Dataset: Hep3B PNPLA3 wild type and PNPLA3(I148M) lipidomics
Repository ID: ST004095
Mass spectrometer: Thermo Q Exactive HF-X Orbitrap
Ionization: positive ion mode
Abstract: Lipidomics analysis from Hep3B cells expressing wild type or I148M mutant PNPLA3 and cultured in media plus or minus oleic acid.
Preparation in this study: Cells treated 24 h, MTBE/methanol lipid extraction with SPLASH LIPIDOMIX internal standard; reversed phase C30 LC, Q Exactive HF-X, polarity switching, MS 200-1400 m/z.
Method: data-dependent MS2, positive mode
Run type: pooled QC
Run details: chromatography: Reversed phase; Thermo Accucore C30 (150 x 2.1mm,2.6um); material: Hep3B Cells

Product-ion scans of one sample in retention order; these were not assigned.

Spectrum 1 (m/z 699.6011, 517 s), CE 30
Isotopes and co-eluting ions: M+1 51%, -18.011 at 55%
109.9748=38|150.9094=45|177.0367=38|184.0727=59|232.0901=53|291.0407=62|302.7914=68|349.9627=44|358.3100=83|384.3260=100|406.8989=43

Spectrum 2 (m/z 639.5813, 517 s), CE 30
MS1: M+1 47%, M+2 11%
105.0700=58|246.2731=20|340.1812=22|358.3101=100|384.3260=35|517.7451=22

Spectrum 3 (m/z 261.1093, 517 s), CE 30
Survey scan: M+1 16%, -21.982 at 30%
55.0131=30|57.0160=25|60.0703=25|172.8164=25|213.1412=24|213.7623=28|237.2925=28|243.8079=25|261.1097=100

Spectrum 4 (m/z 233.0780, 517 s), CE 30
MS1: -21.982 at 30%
59.3298=26|124.2482=25|175.6515=29|213.2805=28|213.4282=47|213.4409=100|233.0782=73

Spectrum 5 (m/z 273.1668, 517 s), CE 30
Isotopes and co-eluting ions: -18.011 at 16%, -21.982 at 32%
146.1053=13|255.1728=16|273.1674=100

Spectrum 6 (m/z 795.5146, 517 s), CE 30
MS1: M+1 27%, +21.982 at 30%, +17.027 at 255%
62.0710=52|96.1021=42|274.0508=47|302.7918=100|313.2724=63|406.1512=47|500.4050=62|631.2709=58|643.3092=54|772.2773=63

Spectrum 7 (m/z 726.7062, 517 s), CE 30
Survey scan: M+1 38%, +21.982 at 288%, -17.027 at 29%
90.9947=43|144.9385=39|171.8622=44|184.0731=100|184.9904=36|289.1254=35|381.3820=36|456.2498=35|679.5160=38

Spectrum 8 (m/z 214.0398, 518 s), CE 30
80.9181=13|93.8960=15|125.9081=12|128.8925=13|191.0239=100|214.0399=24

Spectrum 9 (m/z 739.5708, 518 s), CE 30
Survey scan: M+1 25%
59.0341=70|91.0654=67|120.8681=72|278.7342=81|302.7811=79|308.7312=82|310.3125=74|519.2327=100|604.2455=91

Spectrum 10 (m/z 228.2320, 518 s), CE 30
57.0535=9|149.0595=19|205.0394=22|214.8585=40|228.2319=100

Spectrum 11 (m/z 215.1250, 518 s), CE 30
155.0701=16|164.9908=15|215.1254=100

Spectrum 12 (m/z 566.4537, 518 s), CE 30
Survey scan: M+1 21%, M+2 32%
57.0068=32|67.9476=31|89.8635=36|96.0470=32|104.1073=100|136.0437=30|171.8566=37|256.7141=38|302.7889=55|351.2998=38|388.0455=34|391.3005=35

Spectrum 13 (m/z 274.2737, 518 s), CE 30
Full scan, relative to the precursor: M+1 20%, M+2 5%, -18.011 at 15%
151.1830=3|189.0551=3|214.1589=3|233.0779=3|270.1748=3|274.2735=100

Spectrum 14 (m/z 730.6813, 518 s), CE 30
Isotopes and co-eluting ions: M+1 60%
74.0969=88|177.0670=19|184.0728=23|239.8509=19|273.2415=22|302.7893=100|395.7462=23|672.6116=24|687.4473=24

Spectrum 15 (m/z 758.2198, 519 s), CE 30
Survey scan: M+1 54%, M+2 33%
58.8950=64|121.0873=58|132.8503=54|132.9495=67|175.9839=51|245.8161=69|299.0612=100|302.7877=91|337.7455=57|359.0284=68|405.3335=61

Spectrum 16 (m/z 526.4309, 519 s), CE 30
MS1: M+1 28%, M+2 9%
80.8991=32|87.0650=33|89.0600=91|108.0670=26|122.8408=29|133.0859=85|161.8164=28|174.2121=31|185.9312=26|215.1500=100|283.7461=26|302.7940=32|341.6672=29|357.7409=29

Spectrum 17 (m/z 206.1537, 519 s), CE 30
62.0492=10|117.9515=7|132.8353=8|171.1133=7|186.0443=7|206.1538=100

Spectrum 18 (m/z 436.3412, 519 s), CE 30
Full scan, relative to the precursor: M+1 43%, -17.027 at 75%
55.0699=19|68.0964=19|149.0230=37|302.3241=22|302.7920=100|311.8764=22|379.2205=22

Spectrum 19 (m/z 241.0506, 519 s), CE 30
57.8895=22|62.0484=24|113.0198=20|148.1414=20|177.0087=48|241.0508=100

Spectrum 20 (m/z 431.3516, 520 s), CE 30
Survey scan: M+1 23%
87.9812=72|99.1312=88|148.0997=72|167.0708=100|172.0615=86|246.2226=79|302.7996=93|404.1553=90

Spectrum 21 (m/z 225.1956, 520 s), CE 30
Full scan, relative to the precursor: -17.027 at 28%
50.1636=13|65.1482=14|66.3667=13|83.1708=15|91.2474=13|97.5981=14|100.1124=23|104.6863=15|111.6562=15|115.6627=15|137.3489=14|162.9288=13|196.6489=13|214.5575=16|214.6608=28|214.6716=30|225.1957=100

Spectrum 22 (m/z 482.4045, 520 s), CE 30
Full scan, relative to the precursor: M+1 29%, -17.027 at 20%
89.0600=100|90.0995=47|133.0858=91|214.8821=96|214.8938=81|302.7925=57|341.2678=42

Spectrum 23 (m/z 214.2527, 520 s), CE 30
53.0039=8|191.0236=97|214.2526=100

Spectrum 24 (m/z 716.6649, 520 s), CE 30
70.0148=26|79.9753=23|84.0875=28|89.0602=37|205.0276=23|214.9260=100|302.7923=35|477.7592=29

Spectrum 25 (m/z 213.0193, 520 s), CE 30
88.0760=51|97.1072=41|133.1484=33|145.9874=35|148.9768=61|162.9924=100|167.8835=34|177.0905=49|213.0189=97

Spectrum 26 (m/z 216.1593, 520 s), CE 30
58.9345=32|108.8638=27|165.0301=29|176.9404=26|180.7868=25|181.1221=44|193.0219=100|199.0959=43

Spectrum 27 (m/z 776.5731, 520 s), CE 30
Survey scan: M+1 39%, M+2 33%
74.0968=47|89.0600=43|103.9936=28|149.1640=28|150.1235=32|184.0729=91|214.7657=100|238.0721=32|251.1281=30|266.7978=29|302.7826=35|368.2064=32|410.3573=34|443.3300=35|608.6807=38|643.0266=36

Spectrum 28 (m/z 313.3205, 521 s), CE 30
57.0705=53|71.0861=71|142.1586=40|172.1690=94|301.2715=31|313.3195=100

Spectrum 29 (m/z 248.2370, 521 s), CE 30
116.1332=12|212.9110=13|248.2363=100

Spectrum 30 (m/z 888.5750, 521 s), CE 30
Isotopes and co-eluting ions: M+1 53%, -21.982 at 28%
65.9115=71|119.9848=65|254.7898=74|270.9283=74|302.7837=100|332.2427=76|466.4962=74|504.3136=75|517.3177=85|616.5149=83|741.9944=83|857.5526=89

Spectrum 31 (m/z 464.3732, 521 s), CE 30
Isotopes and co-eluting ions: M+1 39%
55.0256=36|58.0105=42|68.0934=40|125.8428=36|141.9427=38|266.1121=41|302.7825=100

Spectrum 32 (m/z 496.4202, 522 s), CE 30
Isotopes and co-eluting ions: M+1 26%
51.0462=26|89.0600=84|107.0431=28|131.1676=32|133.0856=59|221.2382=30|253.1468=28|272.6956=40|302.7797=54|302.8006=100|437.7897=33|449.4833=35

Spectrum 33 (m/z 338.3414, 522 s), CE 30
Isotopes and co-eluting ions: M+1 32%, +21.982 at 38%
132.9572=17|141.9384=17|159.9754=17|213.1954=100|302.7977=33

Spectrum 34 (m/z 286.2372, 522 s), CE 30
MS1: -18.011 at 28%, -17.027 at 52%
160.1646=59|164.0207=70|196.8188=62|213.1882=100

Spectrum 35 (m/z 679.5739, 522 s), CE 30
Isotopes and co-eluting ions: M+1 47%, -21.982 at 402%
67.9885=13|100.9692=13|130.9719=15|172.1804=14|200.1333=13|485.0944=16|679.5742=100

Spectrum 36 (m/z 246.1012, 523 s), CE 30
56.0371=48|61.9887=55|75.9874=54|84.9601=100|105.0434=55|168.9817=56|169.0858=71|193.7687=52|213.0756=50

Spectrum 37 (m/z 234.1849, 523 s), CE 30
60.0585=8|73.0289=16|111.0446=10|124.9735=8|188.0913=10|199.2335=8|217.1075=11|234.1851=100

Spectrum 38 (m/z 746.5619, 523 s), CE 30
64.0482=4|89.0600=15|105.0702=5|107.1381=4|122.0968=5|133.0856=6|184.0733=8|217.0066=4|302.7867=18|355.2987=15|367.2441=5|367.2986=5|384.2987=6|384.3255=100|385.3284=7|401.3523=34|422.4116=4|702.2683=5

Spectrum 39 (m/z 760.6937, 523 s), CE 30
58.9365=33|89.0602=49|174.0058=33|183.2281=33|214.9500=71|224.2153=36|384.3248=100|428.9176=42|430.4142=40

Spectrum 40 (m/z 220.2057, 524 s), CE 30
113.1372=7|179.8162=7|220.2056=100

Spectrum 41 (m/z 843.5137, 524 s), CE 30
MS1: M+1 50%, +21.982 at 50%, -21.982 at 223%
112.0914=39|120.9662=50|173.1141=41|296.8676=41|302.7816=100|302.8017=100|339.2888=66|370.2662=41|407.2554=45|506.8202=45|576.2372=47|705.0811=65|802.2531=46

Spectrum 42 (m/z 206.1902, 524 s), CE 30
52.0338=5|77.9940=5|79.0352=5|118.9844=5|175.1925=5|188.1069=7|206.1900=100

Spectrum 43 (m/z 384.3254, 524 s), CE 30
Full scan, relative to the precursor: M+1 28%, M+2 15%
91.9302=24|105.0702=29|155.0546=23|290.1892=23|302.7935=100|384.3259=44

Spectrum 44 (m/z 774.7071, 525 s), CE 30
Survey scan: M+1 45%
57.0472=11|62.0126=18|74.0969=100|125.9201=11|138.8732=12|184.0731=19|195.1249=11|212.7548=40|214.9449=12|302.7947=16|384.3240=18|511.1485=13|576.5877=12|635.5192=12|646.3297=13|697.2971=14|736.6702=15|763.8765=14

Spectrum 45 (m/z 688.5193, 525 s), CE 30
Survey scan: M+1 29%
69.0197=36|82.9864=33|89.0601=100|107.0857=33|129.0984=30|184.0730=64|195.7767=32|229.0389=31|302.7813=66|302.8013=75|358.3082=38|633.4350=34

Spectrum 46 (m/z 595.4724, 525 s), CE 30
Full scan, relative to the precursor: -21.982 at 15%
55.9729=16|104.9155=21|164.0433=18|263.3004=18|302.7921=100

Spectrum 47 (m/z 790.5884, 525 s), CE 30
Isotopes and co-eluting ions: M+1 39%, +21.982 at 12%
89.0598=69|133.0857=64|241.2089=49|278.7994=52|302.7864=100|302.8122=49|465.8535=50|731.2382=56

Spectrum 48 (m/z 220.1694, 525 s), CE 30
62.0673=12|123.0673=10|171.0808=10|210.9782=13|210.9956=100|211.0060=15|220.1694=97

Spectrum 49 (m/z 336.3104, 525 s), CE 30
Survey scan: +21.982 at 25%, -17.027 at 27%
55.0361=63|61.9379=57|89.0601=66|98.9575=54|136.0302=66|137.9280=62|138.0323=57|151.0964=86|151.9891=58|168.1703=57|173.0975=57|233.2386=60|245.2707=69|302.7899=100|329.9963=70

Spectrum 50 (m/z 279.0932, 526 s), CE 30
95.0810=5|127.1334=5|149.0236=17|166.2098=5|273.8142=5|279.0930=100

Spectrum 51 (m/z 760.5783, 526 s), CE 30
61.9812=41|89.0600=46|109.9573=51|124.8993=36|175.9643=36|193.9916=39|215.0468=92|215.0577=74|311.9369=42|366.9913=38|384.3250=100|401.3522=37|468.0434=45|485.1702=36|509.5347=38|565.5215=41|576.7065=42|710.4191=44

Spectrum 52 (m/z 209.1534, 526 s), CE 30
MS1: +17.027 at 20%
73.0514=21|78.0619=21|93.8741=19|99.8631=20|103.8628=19|108.1220=25|117.0168=20|118.1111=22|149.0236=34|167.0550=22|183.0381=26|193.1058=20|209.1534=100

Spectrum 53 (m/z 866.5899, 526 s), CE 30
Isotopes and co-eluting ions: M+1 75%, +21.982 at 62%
126.9839=55|128.8497=52|146.1878=57|302.7819=58|302.8005=100|327.0305=54|434.5033=53|789.8604=52

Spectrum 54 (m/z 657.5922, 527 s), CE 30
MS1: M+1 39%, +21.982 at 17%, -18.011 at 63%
54.0334=8|60.9140=8|105.0701=21|302.7947=25|355.2978=11|358.3102=100|384.3253=41|510.3558=8

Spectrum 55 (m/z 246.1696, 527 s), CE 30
52.0107=41|69.9413=34|84.9601=100|163.0273=51|214.0117=79|215.1277=37|229.9557=37

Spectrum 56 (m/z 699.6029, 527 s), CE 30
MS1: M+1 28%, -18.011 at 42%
61.0423=36|62.0506=44|72.9666=46|105.0701=67|145.0895=39|163.1090=41|184.0730=40|201.1564=39|266.9822=38|302.7963=70|346.3068=43|358.3106=100|384.3257=83|398.7390=38|633.4604=37|667.3194=37

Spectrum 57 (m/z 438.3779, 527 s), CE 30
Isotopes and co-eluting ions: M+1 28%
78.1002=23|95.0730=21|151.0959=23|168.0546=25|289.3178=23|302.8013=100|402.2151=22

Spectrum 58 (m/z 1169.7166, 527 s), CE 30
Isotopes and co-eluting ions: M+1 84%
199.0481=28|236.1160=33|264.2685=100|287.0667=26|294.1760=30|315.1399=29|351.1898=29|381.8591=30|480.8175=31|890.4880=33|1055.5941=32

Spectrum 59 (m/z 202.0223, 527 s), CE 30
60.9903=9|80.9949=10|117.0637=10|121.1010=12|149.0955=12|167.1063=34|170.1989=9|179.0063=100|185.0811=17|185.1167=11|202.0221=27

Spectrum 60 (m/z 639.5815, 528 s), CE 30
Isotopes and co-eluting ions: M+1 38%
105.0700=60|358.3098=100|388.6702=26|480.5007=28
